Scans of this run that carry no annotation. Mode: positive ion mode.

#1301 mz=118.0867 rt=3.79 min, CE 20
{"ms2": [[118.0821, 100]]}

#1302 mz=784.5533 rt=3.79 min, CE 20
{"ms2": [[109.0959, 5], [109.1028, 4], [123.1154, 5], [141.0230, 6], [173.1337, 4], [237.2231, 4], [239.2364, 63], [240.2354, 7], [240.2497, 5], [243.2108, 6], [261.2142, 26], [335.2527, 4], [353.2634, 6], [353.2801, 5], [397.2865, 3], [398.2514, 3], [415.2643, 100], [416.2547, 6], [416.2761, 14], [416.4245, 10], [421.1941, 14], [675.4796, 4]]}

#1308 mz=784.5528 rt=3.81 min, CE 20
{"ms2": [[109.1053, 4], [121.1065, 3], [137.1396, 3], [141.0187, 7], [143.0382, 3], [145.1026, 5], [151.1548, 5], [163.1507, 4], [221.2254, 3], [237.2265, 6], [239.2392, 83], [240.2412, 7], [243.2168, 5], [261.2077, 29], [261.2279, 4], [262.2257, 6], [353.2707, 5], [397.2670, 5], [415.2031, 3], [415.2513, 40], [415.2724, 100], [416.2718, 27]]}

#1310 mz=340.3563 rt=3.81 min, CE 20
{"ms2": [[102.0764, 5], [144.1339, 7], [193.1189, 10], [200.2389, 4], [266.9954, 4], [340.3513, 100]]}

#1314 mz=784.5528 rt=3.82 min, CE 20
{"ms2": [[109.1016, 3], [111.1168, 3], [135.1209, 3], [141.0227, 8], [143.0377, 4], [159.1171, 3], [221.2306, 3], [237.2237, 6], [239.2361, 89], [240.2393, 16], [243.2124, 3], [261.2240, 14], [262.2357, 3], [323.2541, 6], [323.2745, 3], [353.2788, 4], [354.2634, 16], [397.2579, 8], [415.2665, 100], [416.2719, 17], [417.2647, 12], [417.2810, 6]]}

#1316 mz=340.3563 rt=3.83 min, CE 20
{"ms2": [[125.0932, 48], [133.0921, 40], [156.9741, 62], [200.2376, 40], [220.9617, 46], [284.3004, 100]]}

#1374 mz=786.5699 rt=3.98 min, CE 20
{"ms2": [[109.0984, 6], [123.1188, 11], [125.1276, 7], [221.2208, 16], [237.2123, 5], [239.2312, 57], [239.2428, 33], [240.2352, 8], [240.2522, 17], [245.2235, 6], [263.2385, 9], [313.2648, 8], [313.2862, 10], [314.2784, 17], [335.2518, 15], [335.2683, 5], [337.2812, 10], [397.2629, 8], [399.2384, 9], [415.2654, 100], [416.2737, 23], [416.2941, 11]]}

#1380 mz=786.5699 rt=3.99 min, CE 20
{"ms2": [[109.1010, 9], [110.1030, 17], [123.1223, 13], [125.1332, 32], [141.0150, 13], [142.0237, 7], [217.2104, 9], [220.1323, 17], [239.2258, 18], [239.2426, 39], [240.2401, 38], [241.1959, 11], [243.2117, 14], [245.2238, 12], [262.2478, 10], [263.2462, 14], [264.2625, 10], [314.2780, 10], [335.2602, 16], [337.2741, 23], [415.2652, 100], [416.2724, 36]]}

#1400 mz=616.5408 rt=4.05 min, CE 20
{"ms2": [[109.0758, 100], [131.0734, 29], [135.1221, 40], [158.0117, 43], [272.0669, 47], [350.1927, 26], [427.2827, 29], [522.4694, 29], [523.4741, 29], [540.4940, 94], [541.4787, 26]]}

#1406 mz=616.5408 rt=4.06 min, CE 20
{"ms2": [[107.0840, 15], [153.1385, 35], [262.2623, 29], [263.2568, 18], [266.2566, 27], [283.2692, 21], [284.2244, 16], [501.1859, 100], [540.4787, 25], [543.4399, 15], [557.0527, 28]]}

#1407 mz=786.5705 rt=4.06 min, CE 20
{"ms2": [[111.1249, 7], [123.1127, 3], [123.1206, 3], [137.1325, 5], [143.0374, 4], [184.0755, 7], [222.0652, 3], [237.2369, 4], [239.1379, 4], [239.2374, 100], [240.2364, 16], [240.2450, 9], [262.2503, 4], [263.2427, 21], [312.3015, 4], [318.1673, 40], [353.2603, 3], [377.2438, 3], [398.2744, 3], [415.2676, 93], [416.2689, 25], [575.4919, 5]]}

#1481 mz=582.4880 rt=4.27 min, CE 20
{"ms2": [[123.1214, 7], [124.1109, 6], [125.1275, 100], [125.1572, 5], [128.0717, 8], [167.1075, 7], [173.0963, 7], [196.1709, 6], [243.1996, 6], [243.2109, 8], [255.2547, 5], [304.2668, 93], [305.2682, 6], [307.2802, 6], [315.2696, 8], [322.2734, 16], [322.2933, 7], [400.3223, 7], [498.3725, 10], [554.3538, 6], [566.5016, 5], [570.7194, 9]]}

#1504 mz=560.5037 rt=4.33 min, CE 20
{"ms2": [[109.1055, 15], [122.1047, 2], [125.0923, 2], [136.1250, 2], [154.1205, 2], [161.1331, 2], [184.1716, 2], [193.1990, 3], [233.2261, 2], [250.2409, 2], [250.2596, 6], [262.2405, 28], [262.2529, 100], [262.2771, 6], [263.2574, 32], [280.2691, 14], [281.2610, 11], [290.2537, 2], [525.4549, 2], [542.4697, 5], [542.4935, 6], [544.5032, 9]]}

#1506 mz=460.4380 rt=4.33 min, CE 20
{"ms2": [[101.0676, 6], [103.0750, 9], [109.1012, 28], [123.1204, 33], [127.8535, 8], [137.1368, 20], [181.2058, 9], [207.2041, 5], [215.1853, 5], [327.2826, 9], [333.3421, 6], [333.3682, 13], [334.9474, 6], [352.3548, 10], [370.3892, 6], [425.3852, 42], [425.4096, 22], [425.4272, 14], [426.3026, 6], [426.3955, 100], [426.4486, 5], [443.2583, 8]]}

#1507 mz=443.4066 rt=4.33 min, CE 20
{"ms2": [[107.0872, 4], [109.1004, 13], [111.1184, 5], [113.1352, 3], [116.1039, 4], [121.1077, 5], [122.1026, 4], [123.1117, 7], [139.0651, 5], [147.0824, 4], [151.1455, 6], [185.1167, 27], [186.1185, 4], [187.1351, 3], [237.2496, 4], [304.2163, 3], [333.3418, 100], [333.3899, 5], [376.1526, 4], [425.3904, 4], [426.3938, 18], [426.4274, 9]]}

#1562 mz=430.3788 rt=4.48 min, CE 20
{"ms2": [[109.1037, 2], [121.0662, 4], [136.0848, 6], [136.0938, 5], [137.0964, 12], [152.0894, 2], [162.0574, 3], [163.1183, 4], [164.0842, 28], [165.0830, 29], [165.0914, 100], [166.0961, 12], [167.0966, 2], [175.1135, 2], [177.0881, 2], [187.1120, 2], [189.0815, 2], [191.1080, 2], [205.1229, 8], [205.1362, 2], [387.3284, 2], [430.3793, 30]]}

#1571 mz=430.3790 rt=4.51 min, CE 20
{"ms2": [[109.0982, 2], [119.0872, 1], [121.0617, 2], [135.0829, 2], [136.0895, 4], [137.0858, 5], [137.0964, 6], [163.1098, 3], [164.0789, 8], [164.0876, 22], [165.0648, 2], [165.0919, 100], [165.1184, 2], [166.0853, 2], [166.0968, 10], [177.0940, 2], [178.0980, 1], [190.0889, 2], [191.1208, 3], [205.1198, 9], [205.1320, 2], [430.3775, 37]]}

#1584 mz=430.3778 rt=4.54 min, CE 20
{"ms2": [[109.1024, 5], [119.0864, 2], [121.0689, 3], [136.0883, 4], [137.0927, 4], [137.1020, 3], [139.0797, 2], [149.0981, 2], [151.0721, 2], [161.9869, 9], [163.9843, 2], [164.0832, 44], [165.0919, 100], [165.1249, 2], [166.0931, 6], [167.0987, 6], [175.0649, 2], [178.0945, 2], [191.1245, 4], [195.1852, 2], [205.1212, 5], [430.3823, 38]]}

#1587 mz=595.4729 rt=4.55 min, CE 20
{"ms2": [[105.0775, 45], [109.0990, 28], [119.0888, 51], [121.0695, 30], [123.1139, 17], [131.0870, 100], [131.0994, 27], [133.1028, 19], [135.1139, 18], [135.1225, 17], [145.1019, 30], [147.1200, 54], [149.1280, 28], [157.1034, 23], [163.1086, 29], [163.1503, 24], [175.1526, 24], [185.1466, 23], [241.1975, 19], [335.2710, 24], [466.3529, 48], [595.4658, 91]]}

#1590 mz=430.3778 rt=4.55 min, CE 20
{"ms2": [[119.0863, 3], [121.0635, 16], [124.1258, 5], [135.0808, 3], [136.0840, 3], [137.0961, 12], [149.0943, 4], [158.0686, 3], [160.1155, 3], [163.1113, 10], [164.0885, 24], [165.0714, 9], [165.0855, 48], [165.0938, 100], [166.0940, 12], [167.0973, 4], [177.0919, 8], [178.0957, 6], [191.1004, 3], [192.0825, 7], [201.1166, 3], [205.1180, 13]]}

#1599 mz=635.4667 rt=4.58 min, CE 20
{"ms2": [[137.1214, 3], [170.1994, 16], [321.2420, 3], [346.9250, 6], [635.4760, 100]]}

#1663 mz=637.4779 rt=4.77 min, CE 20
{"ms2": [[133.1015, 1], [136.1175, 1], [161.1312, 1], [199.1327, 1], [326.9694, 1], [335.2589, 1], [335.2751, 1], [338.2831, 1], [341.2883, 1], [357.2538, 1], [359.2528, 1], [401.2368, 1], [602.4935, 2], [625.0568, 6], [637.4692, 100]]}

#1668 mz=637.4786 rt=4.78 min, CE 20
{"ms2": [[101.0964, 22], [109.1043, 26], [137.1297, 27], [149.1280, 56], [156.1346, 22], [164.1577, 77], [165.1594, 44], [233.2613, 39], [235.1576, 32], [264.2386, 35], [283.2599, 30], [301.2122, 22], [337.2773, 100], [338.2654, 25], [594.5164, 31], [599.5023, 23], [600.4965, 63], [600.5252, 24], [601.4915, 34], [601.5100, 38], [619.5162, 28], [620.8152, 23]]}

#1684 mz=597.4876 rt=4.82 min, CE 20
{"ms2": [[107.0890, 49], [119.0865, 14], [121.1113, 12], [123.1150, 100], [123.1436, 6], [133.1034, 9], [137.1312, 6], [145.0893, 7], [147.1227, 21], [159.1143, 14], [177.1669, 9], [203.1878, 10], [217.1955, 5], [220.2131, 5], [245.1954, 5], [249.2181, 9], [261.2236, 10], [263.2302, 5], [282.0598, 5], [299.2520, 6], [317.2438, 9], [438.2342, 9]]}

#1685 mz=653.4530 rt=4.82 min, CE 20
{"ms2": [[139.0138, 100], [139.0457, 7], [177.1698, 8], [425.3412, 10], [617.4705, 22]]}

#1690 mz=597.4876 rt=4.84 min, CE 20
{"ms2": [[107.0812, 10], [109.0978, 17], [111.0491, 16], [119.0869, 6], [121.0949, 9], [124.1222, 10], [135.0584, 19], [135.1163, 6], [139.1190, 6], [150.1409, 7], [159.1229, 11], [160.1189, 11], [166.1281, 9], [175.1486, 7], [187.1497, 7], [189.1713, 9], [191.1783, 6], [245.2237, 7], [286.2355, 7], [300.2680, 7], [537.2837, 9], [597.4803, 100]]}

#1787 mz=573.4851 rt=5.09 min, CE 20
{"ms2": [[109.0855, 4], [109.0963, 5], [109.1052, 6], [119.1017, 4], [121.0643, 6], [122.0979, 25], [123.1225, 5], [124.1258, 6], [199.1523, 4], [213.1208, 5], [239.2464, 6], [240.2365, 7], [255.2260, 5], [261.2155, 9], [283.2543, 5], [283.2751, 4], [299.2524, 6], [299.2649, 6], [317.2565, 8], [333.2514, 18], [537.4858, 5], [573.4825, 100]]}

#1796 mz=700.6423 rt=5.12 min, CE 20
{"ms2": [[128.1139, 7], [262.2576, 19], [263.2328, 11], [280.2602, 53], [280.2740, 25], [281.2596, 26], [298.2785, 13], [319.1924, 8], [384.3810, 19], [455.3359, 6], [628.6366, 14], [647.6258, 8], [664.6149, 100], [664.6453, 49], [665.6167, 97], [666.6298, 24], [673.9058, 10], [682.6288, 84], [683.6020, 11], [683.6317, 44], [684.6449, 15], [686.5357, 12]]}

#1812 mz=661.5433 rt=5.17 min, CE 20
{"ms2": [[101.0587, 5], [107.0865, 5], [132.0909, 5], [137.1392, 5], [179.1475, 5], [180.1479, 5], [205.1604, 12], [303.2666, 18], [313.2653, 9], [331.2623, 100], [332.2668, 9], [335.2480, 6], [337.2689, 5], [343.2601, 13], [365.3126, 11], [421.3003, 5], [496.2885, 7], [546.7651, 6], [551.3113, 5], [551.3430, 6], [625.5510, 6], [661.5371, 89]]}

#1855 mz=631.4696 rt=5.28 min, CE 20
{"ms2": [[117.0892, 10], [119.0846, 13], [171.1163, 84], [283.2312, 14], [362.0026, 13], [410.3184, 10], [495.4862, 100], [631.4627, 91]]}

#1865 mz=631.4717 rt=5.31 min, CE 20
{"ms2": [[123.0853, 17], [255.2223, 24], [283.2586, 49], [284.2733, 20], [297.2793, 19], [380.3233, 19], [541.4206, 21], [631.4781, 100]]}

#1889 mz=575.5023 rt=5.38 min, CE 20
{"ms2": [[108.0797, 12], [109.0980, 4], [111.0776, 4], [112.1170, 7], [119.0891, 7], [121.0978, 4], [121.1046, 6], [123.0828, 4], [127.1119, 4], [137.1286, 13], [147.1179, 4], [161.1306, 5], [175.1134, 3], [239.2380, 6], [239.2542, 7], [262.2538, 8], [263.2285, 4], [263.2537, 18], [280.2711, 7], [284.2720, 3], [344.6803, 4], [575.5040, 100]]}

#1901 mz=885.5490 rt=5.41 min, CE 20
{"ms2": [[506.2153, 6], [519.2249, 5], [528.1558, 2], [547.2311, 59], [547.2618, 16], [548.1906, 3], [548.2339, 19], [549.2565, 2], [564.4924, 11], [579.2393, 8], [579.2712, 6], [587.7681, 3], [606.2553, 19], [606.2954, 2], [607.2540, 100], [608.2571, 26], [608.2881, 10], [609.2665, 8], [857.5886, 17], [857.6304, 3], [858.5751, 6], [885.5412, 90]]}

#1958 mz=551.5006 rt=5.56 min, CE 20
{"ms2": [[109.1007, 29], [111.1223, 5], [119.0863, 6], [125.1244, 4], [137.1351, 20], [149.0239, 4], [157.1050, 8], [165.1726, 12], [207.0361, 5], [221.2220, 6], [221.2343, 6], [239.2339, 21], [239.2498, 7], [313.2763, 5], [336.2319, 4], [460.3576, 7], [551.4930, 100]]}

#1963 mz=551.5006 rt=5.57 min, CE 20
{"ms2": [[109.0983, 7], [109.1049, 19], [110.1075, 5], [114.1330, 4], [123.1165, 17], [131.0847, 4], [133.0713, 4], [137.1393, 4], [145.0994, 3], [161.1021, 3], [192.1386, 3], [211.1466, 4], [220.2104, 3], [239.2284, 17], [239.2471, 20], [281.2221, 9], [281.2393, 5], [309.1415, 3], [551.4970, 100]]}

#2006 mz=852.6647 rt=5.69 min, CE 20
{"ms2": [[109.1070, 13], [119.0879, 13], [173.1345, 13], [187.1503, 18], [251.1543, 55], [277.2108, 18], [299.1694, 16], [301.2240, 15], [303.2290, 15], [319.1938, 31], [341.2477, 33], [351.2363, 35], [369.2369, 27], [370.2449, 32], [387.2528, 82], [388.2535, 21], [395.3641, 100], [396.3743, 29], [405.2590, 79], [406.2722, 25], [423.2690, 42], [852.6625, 18]]}

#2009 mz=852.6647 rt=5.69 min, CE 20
{"ms2": [[121.1026, 18], [171.1156, 20], [175.1499, 20], [204.1434, 53], [223.1263, 33], [273.2221, 22], [285.2297, 23], [303.2333, 26], [351.2375, 38], [357.2399, 47], [369.2422, 100], [370.2406, 30], [387.2610, 56], [395.3690, 75], [396.3692, 25], [405.2518, 51], [405.2711, 56], [406.2746, 39], [408.2980, 21], [423.2707, 34], [423.2878, 27], [424.2746, 36]]}

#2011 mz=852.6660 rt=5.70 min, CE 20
{"ms2": [[109.1035, 14], [117.0684, 27], [121.0890, 14], [131.0741, 32], [147.0932, 20], [152.0687, 16], [159.1198, 29], [161.1383, 14], [185.1289, 24], [261.2070, 33], [303.2325, 34], [311.2725, 15], [313.2032, 34], [369.2426, 59], [387.2539, 100], [387.2711, 31], [388.2431, 25], [395.3710, 59], [405.2621, 91], [423.2565, 18], [423.2809, 35], [852.6543, 40]]}

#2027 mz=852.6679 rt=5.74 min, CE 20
{"ms2": [[135.1148, 18], [159.1191, 24], [161.1252, 40], [173.1378, 16], [207.1206, 15], [207.1564, 21], [259.2023, 16], [277.2183, 17], [303.2283, 23], [341.2316, 28], [341.2531, 15], [369.2429, 66], [370.2625, 23], [387.2519, 100], [388.2565, 25], [395.3680, 69], [396.3648, 20], [405.2513, 27], [405.2670, 79], [423.2683, 33], [423.2906, 17], [817.6291, 16]]}

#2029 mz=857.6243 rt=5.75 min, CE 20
{"ms2": [[234.2280, 2], [245.2245, 2], [262.2538, 5], [263.2169, 4], [263.2427, 2], [280.2634, 6], [441.3756, 2], [470.4312, 3], [632.6360, 1], [660.6296, 3], [678.4701, 11], [678.5206, 5], [678.6133, 12], [678.6386, 32], [679.6024, 7], [679.6433, 13], [680.6255, 15], [696.6481, 51], [697.6464, 26], [698.6934, 4], [855.6459, 1], [857.6252, 100]]}

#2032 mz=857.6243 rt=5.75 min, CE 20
{"ms2": [[139.1521, 5], [151.1322, 10], [262.2536, 7], [263.2365, 3], [263.2472, 4], [280.2764, 11], [298.2743, 5], [325.9019, 2], [660.5999, 3], [660.6330, 3], [661.6286, 8], [678.6190, 13], [678.6463, 38], [679.6154, 4], [679.6416, 4], [679.6733, 5], [696.6224, 60], [696.6674, 25], [697.6511, 33], [698.6496, 5], [820.9017, 4], [857.6287, 100]]}

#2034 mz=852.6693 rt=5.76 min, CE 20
{"ms2": [[131.0846, 28], [135.1220, 16], [161.1430, 17], [187.1523, 16], [193.1676, 33], [199.1463, 15], [209.1333, 33], [229.1931, 15], [259.2035, 33], [261.2204, 20], [275.2523, 17], [351.2217, 25], [359.2553, 20], [360.9744, 23], [369.2411, 68], [387.2504, 69], [395.3655, 100], [405.2654, 94], [406.2630, 16], [423.2695, 55], [423.3004, 25], [852.6675, 24]]}

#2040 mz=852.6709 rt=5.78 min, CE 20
{"ms2": [[107.0944, 23], [119.0820, 45], [139.1161, 34], [201.1589, 23], [230.1584, 54], [241.1859, 20], [285.2213, 24], [285.2665, 57], [303.2381, 36], [311.2637, 76], [315.2404, 23], [327.2271, 21], [341.2453, 26], [351.2373, 19], [369.2397, 55], [387.2468, 67], [387.2635, 32], [388.2778, 28], [395.3466, 51], [395.3729, 53], [405.2641, 100], [817.6612, 23]]}

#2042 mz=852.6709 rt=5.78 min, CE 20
{"ms2": [[133.1040, 22], [173.1336, 14], [191.1079, 13], [221.1071, 39], [277.2145, 13], [295.1406, 11], [303.2321, 40], [331.2479, 12], [339.2045, 22], [351.2405, 22], [359.2588, 11], [369.2400, 100], [387.2049, 11], [387.2566, 50], [388.2567, 20], [395.3709, 22], [405.2690, 83], [406.2613, 16], [423.2733, 15], [440.3064, 17], [664.6446, 13], [843.1227, 11]]}

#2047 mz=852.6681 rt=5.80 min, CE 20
{"ms2": [[107.0648, 14], [115.0453, 20], [123.1132, 25], [149.1321, 15], [159.1153, 50], [161.1380, 24], [171.1107, 32], [173.1354, 18], [187.1496, 15], [297.2449, 18], [303.1509, 15], [303.2226, 20], [327.2270, 32], [369.2410, 53], [387.2556, 70], [388.2462, 18], [397.3825, 93], [405.2615, 50], [406.2682, 26], [423.2781, 100], [425.2889, 19], [852.6788, 28]]}

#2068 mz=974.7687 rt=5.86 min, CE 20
{"ms2": [[123.1137, 7], [135.1264, 7], [173.1284, 8], [262.2461, 100], [262.2574, 71], [263.2568, 29], [272.2621, 14], [273.2395, 12], [280.2589, 27], [504.4449, 22], [504.4835, 25], [516.4772, 69], [517.4895, 21], [518.4894, 5], [534.4862, 33], [535.4819, 14], [535.5128, 7], [956.7462, 95], [957.6965, 5], [957.7660, 64], [958.7560, 21], [959.7678, 7]]}

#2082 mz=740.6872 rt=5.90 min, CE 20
{"ms2": [[108.0852, 10], [185.0816, 10], [257.1907, 11], [262.2528, 30], [263.2601, 10], [271.1577, 10], [279.2670, 12], [280.2563, 9], [298.2662, 28], [388.2754, 31], [424.9363, 9], [426.3012, 9], [444.7988, 9], [468.3694, 9], [497.3752, 9], [579.5502, 34], [646.6328, 20], [662.7657, 16], [682.6370, 100], [683.6284, 12], [698.4401, 11], [738.6263, 10]]}

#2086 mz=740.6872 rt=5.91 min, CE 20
{"ms2": [[281.2681, 48], [393.2139, 45], [430.3839, 60], [535.4941, 52], [535.5215, 60], [579.5411, 48], [580.5385, 45], [643.5513, 67], [647.6268, 48], [664.6360, 100], [682.6349, 65], [682.6635, 45], [683.6658, 77]]}

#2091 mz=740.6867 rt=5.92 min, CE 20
{"ms2": [[126.0357, 42], [126.0667, 50], [127.1687, 44], [161.1335, 27], [161.1465, 35], [263.2526, 30], [276.2001, 39], [298.2303, 42], [298.2673, 100], [366.3949, 30], [388.3042, 97], [441.3481, 44], [451.3312, 76], [467.3821, 50], [469.3709, 58], [534.0970, 55], [625.5229, 33], [629.6074, 27], [664.6210, 92], [664.6687, 48], [683.6429, 59]]}

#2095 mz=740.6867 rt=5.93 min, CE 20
{"ms2": [[233.2262, 11], [250.2527, 14], [262.2474, 11], [268.2648, 21], [280.2758, 24], [281.2621, 11], [303.2457, 15], [410.4904, 15], [465.3804, 48], [579.5211, 12], [594.5513, 12], [627.5377, 22], [627.5696, 12], [628.6008, 45], [654.6315, 14], [664.6183, 67], [664.7561, 100], [664.8155, 11], [665.6286, 38], [682.6487, 22], [683.6298, 68], [705.5721, 12]]}

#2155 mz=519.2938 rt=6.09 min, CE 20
{"ms2": [[108.9046, 3], [109.1014, 2], [133.1133, 3], [175.9752, 21], [176.9692, 26], [177.9734, 87], [205.1855, 8], [233.2924, 4], [243.0310, 3], [244.0359, 15], [245.0222, 3], [245.0371, 13], [246.0413, 100], [246.0706, 23], [247.0506, 14], [313.0859, 3], [314.1079, 7], [355.0540, 3], [381.1548, 3], [382.1705, 3], [481.0341, 3], [517.2801, 11]]}

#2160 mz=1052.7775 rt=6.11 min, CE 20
{"ms2": [[135.1205, 18], [145.1038, 20], [149.1267, 33], [149.1352, 12], [159.1268, 38], [173.1340, 23], [199.1442, 12], [209.1261, 20], [261.2225, 20], [281.1981, 15], [333.2397, 17], [335.2598, 100], [345.2321, 15], [370.2637, 14], [405.2692, 18], [490.3433, 16], [585.4487, 22], [595.4748, 48], [601.4136, 15], [613.4727, 61], [613.5099, 14], [614.5021, 17]]}

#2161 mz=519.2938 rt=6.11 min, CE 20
{"ms2": [[131.0470, 1], [131.0834, 2], [175.9787, 10], [176.9688, 2], [176.9783, 3], [177.9733, 23], [177.9989, 3], [244.0194, 2], [244.0588, 1], [245.0277, 5], [246.0326, 45], [246.0563, 6], [246.0882, 1], [312.0979, 2], [313.0752, 1], [313.0983, 3], [314.0953, 4], [339.1385, 1], [381.1579, 1], [436.8497, 1], [517.3016, 6], [519.2986, 100]]}

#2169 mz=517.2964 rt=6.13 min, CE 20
{"ms2": [[119.0984, 2], [174.9556, 2], [175.9762, 14], [176.9576, 5], [176.9681, 2], [177.9737, 22], [186.2171, 3], [213.1460, 5], [244.0402, 35], [244.1195, 3], [245.0219, 1], [245.0421, 3], [246.0384, 35], [292.0905, 4], [311.0807, 4], [311.0982, 2], [313.0910, 1], [379.1455, 2], [390.8663, 2], [455.7647, 2], [466.9501, 2], [517.2926, 100]]}

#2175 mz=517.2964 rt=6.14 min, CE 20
{"ms2": [[102.0905, 7], [174.9698, 7], [175.9793, 80], [176.9697, 10], [177.9751, 94], [239.1974, 7], [244.0336, 93], [244.0559, 66], [244.0717, 11], [245.0220, 11], [245.0426, 7], [245.9925, 6], [246.0310, 52], [246.0455, 100], [311.0927, 18], [312.0917, 7], [313.1013, 7], [314.0988, 8], [314.1108, 6], [375.1972, 19], [507.3174, 13], [514.9115, 6]]}

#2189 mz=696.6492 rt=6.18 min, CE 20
{"ms2": [[199.1115, 5], [245.2307, 9], [250.2460, 7], [262.2542, 40], [263.2378, 11], [263.2621, 15], [268.2632, 5], [280.2635, 40], [298.2633, 14], [298.2780, 10], [316.2751, 6], [398.3748, 6], [642.6360, 5], [660.6333, 21], [661.6226, 7], [662.6171, 4], [678.6367, 100], [678.6617, 35], [679.6451, 63], [680.6130, 7], [680.6584, 15], [696.6422, 55]]}

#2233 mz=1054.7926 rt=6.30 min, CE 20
{"ms2": [[133.0997, 11], [241.1972, 11], [261.2242, 26], [263.2216, 10], [263.2382, 16], [293.2466, 7], [335.2320, 29], [335.2579, 100], [336.2579, 20], [337.2754, 25], [338.2778, 7], [389.2662, 7], [405.2701, 8], [425.2784, 7], [598.4830, 9], [613.4609, 8], [613.4854, 30], [614.4943, 8], [615.4573, 20], [615.4916, 22], [615.5162, 9], [1019.4952, 11]]}

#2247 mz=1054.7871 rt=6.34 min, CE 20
{"ms2": [[149.1379, 8], [173.1360, 7], [241.1907, 9], [243.2074, 7], [259.2074, 11], [261.2245, 19], [335.2536, 100], [336.2628, 23], [337.2737, 38], [338.2853, 7], [389.2755, 7], [405.2547, 12], [423.2785, 9], [595.4656, 21], [597.4916, 10], [598.4934, 9], [613.4843, 19], [614.4911, 14], [615.4974, 28], [615.5299, 7], [616.4979, 15], [1054.7944, 60]]}

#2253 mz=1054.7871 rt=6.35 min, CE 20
{"ms2": [[109.1063, 9], [259.2108, 9], [260.1979, 9], [261.2208, 26], [263.2356, 10], [309.2527, 8], [335.2618, 100], [336.2499, 21], [337.2705, 50], [371.2431, 9], [387.2525, 8], [407.2631, 11], [423.2877, 13], [597.4734, 15], [597.5046, 8], [599.8895, 12], [613.4846, 34], [614.4851, 10], [614.5204, 13], [615.4952, 39], [616.4963, 34], [1054.7808, 66]]}

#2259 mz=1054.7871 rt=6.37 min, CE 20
{"ms2": [[147.1095, 31], [173.1498, 19], [261.2249, 25], [263.2426, 15], [333.2457, 16], [335.2505, 100], [335.2654, 70], [336.2697, 44], [337.2637, 21], [337.2785, 54], [339.2652, 26], [389.2642, 16], [595.4591, 23], [595.4823, 17], [595.5682, 19], [596.4702, 23], [613.4802, 37], [613.4974, 17], [614.4781, 28], [615.4838, 29], [615.5164, 14], [1054.7922, 100]]}

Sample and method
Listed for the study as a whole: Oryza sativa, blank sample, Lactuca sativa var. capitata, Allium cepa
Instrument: Waters Xevo G2 Q-Tof
Sample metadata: tissue: fruit storage parenchyma(fruit flesh); organism: Cucurbita pepo var. melopepo
Title: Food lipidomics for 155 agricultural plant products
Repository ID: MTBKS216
